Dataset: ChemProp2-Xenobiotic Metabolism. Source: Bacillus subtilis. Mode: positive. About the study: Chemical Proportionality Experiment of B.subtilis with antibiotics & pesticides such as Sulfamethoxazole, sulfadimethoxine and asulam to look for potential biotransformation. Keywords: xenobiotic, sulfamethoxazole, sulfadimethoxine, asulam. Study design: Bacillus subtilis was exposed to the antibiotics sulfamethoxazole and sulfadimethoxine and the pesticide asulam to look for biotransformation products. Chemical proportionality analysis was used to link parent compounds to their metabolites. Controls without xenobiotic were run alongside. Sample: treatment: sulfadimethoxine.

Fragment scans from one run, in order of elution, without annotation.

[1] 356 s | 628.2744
peak_mz | intensity
----- | -----
74.0971 | 100
89.0599 | 15
133.0857 | 6
147.1857 | 8
161.0372 | 4
181.1802 | 4
183.1626 | 24
185.1598 | 12
213.2397 | 4
299.0798 | 4
301.0764 | 6
367.1841 | 5
523.6030 | 5
551.5551 | 5
601.0128 | 4

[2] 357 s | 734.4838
peak_mz | intensity
----- | -----
74.0971 | 100
75.1004 | 3
147.1858 | 13
183.1625 | 50
184.1655 | 3
185.1595 | 48
218.2463 | 4
294.2237 | 3

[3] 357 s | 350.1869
peak_mz | intensity
----- | -----
74.0971 | 100
96.0789 | 19
132.0553 | 68

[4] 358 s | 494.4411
peak_mz | intensity
----- | -----
57.0707 | 8
74.0971 | 100
110.9483 | 4
136.9252 | 4
201.0930 | 5
303.3334 | 10

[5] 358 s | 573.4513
peak_mz | intensity
----- | -----
57.0707 | 4
74.0971 | 100
96.0788 | 5
132.0554 | 17
134.0527 | 11
249.7578 | 4

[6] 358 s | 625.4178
peak_mz | intensity
----- | -----
74.0971 | 100
75.1006 | 3
147.1855 | 8
183.1625 | 25
185.1593 | 34

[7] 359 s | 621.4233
peak_mz | intensity
----- | -----
74.0971 | 100
147.1857 | 9
183.1625 | 55
185.1594 | 14

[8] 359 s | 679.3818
peak_mz | intensity
----- | -----
74.0971 | 57
96.0790 | 9
132.0553 | 100
134.0523 | 20
147.1857 | 4
183.1627 | 18
185.1592 | 5
205.1446 | 18
207.1411 | 3
241.1216 | 14
243.1182 | 8
350.1870 | 9
352.1829 | 7

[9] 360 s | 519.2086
peak_mz | intensity
----- | -----
74.0971 | 100
80.9484 | 8
82.9827 | 6
183.1628 | 11
262.0580 | 6
303.3160 | 17
306.8622 | 6

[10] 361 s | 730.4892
peak_mz | intensity
----- | -----
74.0971 | 100
147.1858 | 12
183.1624 | 89
185.1594 | 17
292.2277 | 5
294.2258 | 2
401.2921 | 2
403.2921 | 2

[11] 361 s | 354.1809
peak_mz | intensity
----- | -----
74.0971 | 100
80.9482 | 5
82.9456 | 4
96.0786 | 17
132.0549 | 20
134.0527 | 34
218.1120 | 14
218.1387 | 14
303.3105 | 6

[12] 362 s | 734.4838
peak_mz | intensity
----- | -----
74.0971 | 100
75.1003 | 2
147.1859 | 13
183.1624 | 57
184.1661 | 4
185.1594 | 50
294.2258 | 5
403.2906 | 3
405.2888 | 2

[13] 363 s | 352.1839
peak_mz | intensity
----- | -----
57.0707 | 2
74.0971 | 100
80.9483 | 6
90.9770 | 6
96.0788 | 15
132.0553 | 44
134.0524 | 29

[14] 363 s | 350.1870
peak_mz | intensity
----- | -----
74.0971 | 100
96.0788 | 18
132.0553 | 72

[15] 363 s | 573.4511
peak_mz | intensity
----- | -----
57.0706 | 7
61.8855 | 4
74.0971 | 100
132.0552 | 13
134.0519 | 9
217.9156 | 30
303.3389 | 7

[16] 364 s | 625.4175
peak_mz | intensity
----- | -----
74.0970 | 100
75.1004 | 4
80.9483 | 3
147.1858 | 9
183.1622 | 22
185.1591 | 33
537.4473 | 2
613.0912 | 2

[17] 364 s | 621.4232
peak_mz | intensity
----- | -----
74.0971 | 100
147.1857 | 9
183.1624 | 55
185.1594 | 13

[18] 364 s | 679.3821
peak_mz | intensity
----- | -----
60.9494 | 2
74.0971 | 62
96.0787 | 8
132.0552 | 100
134.0524 | 22
153.0767 | 2
183.1621 | 23
185.1602 | 4
205.1446 | 18
241.1211 | 16
243.1173 | 7
350.1871 | 6
352.1832 | 8
420.2892 | 3
458.2639 | 3
467.7594 | 3

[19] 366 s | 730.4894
peak_mz | intensity
----- | -----
74.0971 | 100
147.1856 | 14
183.1624 | 89
185.1594 | 17
218.1263 | 5
292.2280 | 4

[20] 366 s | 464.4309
peak_mz | intensity
----- | -----
57.0706 | 11
60.0730 | 4
74.0971 | 100
89.0603 | 9
143.9545 | 4
303.3149 | 7
321.6600 | 4

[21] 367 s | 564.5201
peak_mz | intensity
----- | -----
56.2678 | 5
57.0706 | 10
58.2412 | 4
74.0970 | 100
224.6418 | 12
382.4702 | 5

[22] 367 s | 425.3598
peak_mz | intensity
----- | -----
63.8941 | 5
219.1381 | 23
219.1638 | 13
425.3598 | 100

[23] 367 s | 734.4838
peak_mz | intensity
----- | -----
74.0971 | 100
90.9773 | 3
147.1854 | 16
183.1624 | 56
184.1664 | 3
185.1594 | 51
186.1633 | 2
207.8225 | 2
217.2484 | 9
217.2753 | 10
294.2235 | 4
303.3274 | 4
351.9256 | 2
529.6340 | 2
631.9293 | 2
731.5649 | 2

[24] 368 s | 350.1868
peak_mz | intensity
----- | -----
74.0971 | 100
96.0788 | 16
132.0552 | 78
218.0224 | 5
218.0481 | 10
303.3339 | 2

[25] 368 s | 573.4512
peak_mz | intensity
----- | -----
57.0521 | 3
57.0706 | 4
74.0971 | 100
100.0986 | 4
132.0549 | 7
134.0522 | 7
217.9006 | 17
217.9276 | 11
303.3424 | 5

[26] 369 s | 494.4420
peak_mz | intensity
----- | -----
57.0704 | 12
74.0971 | 100
76.0029 | 4
251.9713 | 4
414.3215 | 7
444.2785 | 5

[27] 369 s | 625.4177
peak_mz | intensity
----- | -----
74.0971 | 100
80.9481 | 10
90.9765 | 5
129.9872 | 9
147.1858 | 11
158.9642 | 4
183.1623 | 36
185.1596 | 38
215.8571 | 4
226.9514 | 5
303.3380 | 4
332.0962 | 4
528.9813 | 4

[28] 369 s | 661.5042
peak_mz | intensity
----- | -----
57.0705 | 10
65.9269 | 5
74.0970 | 100
80.9484 | 7
221.8175 | 13
221.8381 | 6
400.0851 | 6

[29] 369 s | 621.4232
peak_mz | intensity
----- | -----
74.0970 | 100
147.1856 | 9
183.1623 | 49
185.1596 | 11
218.0103 | 3

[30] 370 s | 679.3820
peak_mz | intensity
----- | -----
59.0496 | 5
74.0971 | 67
96.0789 | 7
132.0553 | 100
134.0522 | 20
150.0493 | 4
183.1624 | 19
205.1440 | 16
241.1205 | 12
243.1181 | 5
350.1856 | 10
352.1823 | 5

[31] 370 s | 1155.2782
peak_mz | intensity
----- | -----
113.8988 | 3
129.9088 | 4
217.7850 | 17
217.8114 | 11
239.1380 | 3
303.3203 | 7
336.3877 | 4
751.0388 | 4
1155.2786 | 100

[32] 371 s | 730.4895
peak_mz | intensity
----- | -----
74.0971 | 100
147.1857 | 16
183.1624 | 95
185.1594 | 21
218.1133 | 4
218.1397 | 6
292.2273 | 5
401.2935 | 4

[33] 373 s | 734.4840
peak_mz | intensity
----- | -----
71.0254 | 4
74.0971 | 100
80.9477 | 5
87.8900 | 4
114.8849 | 4
147.1851 | 12
164.9185 | 4
183.1627 | 38
185.1596 | 48
226.9495 | 4
307.1346 | 4
449.9803 | 4

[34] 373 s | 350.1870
peak_mz | intensity
----- | -----
74.0971 | 100
96.0787 | 19
132.0552 | 68
192.9791 | 3
311.2283 | 3

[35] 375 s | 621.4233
peak_mz | intensity
----- | -----
74.0971 | 100
147.1855 | 11
183.1623 | 50
185.1596 | 11
217.2260 | 3
217.2513 | 15
303.3252 | 4

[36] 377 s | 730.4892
peak_mz | intensity
----- | -----
61.9672 | 2
66.9732 | 3
74.0971 | 100
80.9483 | 6
132.9881 | 3
147.1853 | 13
148.9232 | 3
183.1625 | 84
185.1594 | 15
199.1706 | 3
216.9223 | 5
223.9313 | 4
292.2278 | 4
294.2245 | 3

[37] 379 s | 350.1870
peak_mz | intensity
----- | -----
57.0707 | 4
74.0970 | 100
85.1218 | 3
96.0789 | 18
132.0552 | 65

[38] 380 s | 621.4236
peak_mz | intensity
----- | -----
71.9010 | 2
74.0971 | 100
147.1853 | 9
172.9253 | 2
183.1626 | 49
183.1912 | 2
185.1590 | 10
217.2398 | 25
303.3064 | 2
303.3405 | 5

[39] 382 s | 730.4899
peak_mz | intensity
----- | -----
72.9062 | 5
74.0971 | 100
80.9485 | 5
90.9771 | 6
147.1860 | 14
183.1624 | 79
185.1597 | 13
375.9563 | 5

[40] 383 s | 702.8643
peak_mz | intensity
----- | -----
69.9778 | 5
89.0600 | 11
90.9772 | 60
118.9800 | 5
129.9877 | 13
158.9642 | 68
188.0771 | 6
220.2382 | 15
220.2648 | 8
226.9275 | 7
226.9520 | 100
250.9577 | 6
281.7824 | 5
295.1696 | 5
303.3337 | 7
305.8067 | 6
429.3640 | 5
444.3191 | 6

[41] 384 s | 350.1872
peak_mz | intensity
----- | -----
70.8978 | 3
74.0971 | 100
91.0699 | 4
96.0787 | 17
132.0553 | 74

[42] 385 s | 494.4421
peak_mz | intensity
----- | -----
57.0706 | 10
74.0971 | 100
221.0346 | 15
237.7567 | 5

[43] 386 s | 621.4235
peak_mz | intensity
----- | -----
69.9773 | 4
74.0971 | 100
130.0780 | 4
147.1860 | 10
153.0868 | 4
183.1625 | 54
185.1592 | 12
217.2451 | 42
228.1377 | 4
303.3332 | 10
449.4807 | 4

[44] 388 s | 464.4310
peak_mz | intensity
----- | -----
57.0707 | 12
68.8889 | 4
74.0971 | 100
90.9771 | 6
104.0533 | 4
141.8595 | 6
303.3196 | 14
346.2992 | 4
421.3415 | 4
434.4222 | 5

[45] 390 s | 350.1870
peak_mz | intensity
----- | -----
74.0971 | 100
96.0789 | 16
125.1558 | 4
132.0552 | 76
203.9703 | 4
303.3130 | 4
309.8365 | 4

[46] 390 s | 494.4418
peak_mz | intensity
----- | -----
57.0705 | 10
72.9326 | 5
74.0971 | 100
221.7758 | 5
244.1582 | 4
278.0574 | 4

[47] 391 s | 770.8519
peak_mz | intensity
----- | -----
56.9900 | 5
74.0970 | 5
90.9772 | 50
120.1010 | 5
129.9871 | 9
158.9639 | 57
226.9518 | 100
265.9590 | 5
362.9256 | 15
433.2475 | 5
507.3843 | 5
509.7968 | 5

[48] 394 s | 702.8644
peak_mz | intensity
----- | -----
89.0601 | 7
90.9772 | 72
129.9876 | 9
158.9642 | 62
218.2786 | 7
226.9269 | 6
226.9516 | 100
303.3309 | 5

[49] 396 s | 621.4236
peak_mz | intensity
----- | -----
60.9313 | 6
64.0676 | 5
74.0971 | 100
79.8839 | 6
147.1859 | 14
183.1623 | 48
185.1587 | 8
293.6847 | 5
303.3179 | 14
303.3546 | 8
614.7535 | 6

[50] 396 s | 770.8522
peak_mz | intensity
----- | -----
59.0497 | 5
90.9771 | 63
129.9880 | 7
158.9642 | 61
226.9516 | 100
303.3141 | 6
303.3445 | 7
323.6676 | 5
362.9250 | 7
405.3491 | 4

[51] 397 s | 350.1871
peak_mz | intensity
----- | -----
74.0971 | 100
85.4969 | 4
96.0788 | 13
124.3088 | 4
132.0554 | 67
224.6319 | 6
